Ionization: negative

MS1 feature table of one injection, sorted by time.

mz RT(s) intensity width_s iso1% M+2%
173.863 651 8.1e0 9 - -
439.941 652 1.1e1 4 - -
418.976 652 1.1e1 6 - -
178.974 652 8.7e0 9 - -
164.836 654 2.7e1 3 - -
143.859 654 1.2e1 4 - -
122.896 655 6.9e0 7 - -
162.839 655 6.0e1 28 - -
118.997 655 9.1e0 3 - -
145.930 656 1.0e1 6 - -
138.873 656 9.1e0 4 - -
151.879 656 8.1e0 3 - -
115.919 656 3.9e1 60 - -
157.863 657 8.1e0 4 - -
178.860 658 6.1e0 5 - -
115.916 658 3.2e1 4 - -
171.835 658 5.1e0 4 - -
174.827 659 2.5e1 7 - -
172.830 659 5.1e1 7 - -
100.933 659 1.3e1 6 - -
161.861 659 1.2e1 4 - -
103.920 659 1.2e1 3 - -
102.949 661 2.2e1 13 - -
199.802 661 3.8e1 6 - -
168.837 662 3.2e1 5 - -
117.926 663 1.9e1 11 - -
201.806 664 9.1e0 4 - -
112.982 664 9.1e0 8 - -
162.977 664 8.1e0 5 - -
141.869 664 1.3e1 4 - -
153.873 664 1.1e1 4 - -
178.976 664 1.1e1 5 - -
184.852 664 7.7e0 10 - -
405.264 665 1.8e1 6 - -
101.930 665 7.8e0 5 - -
123.902 665 6.2e0 2 - -
140.868 665 7.1e0 2 - -
297.144 666 1.2e1 3 - -
136.892 666 1.0e1 3 - -
136.868 666 1.7e1 4 - -
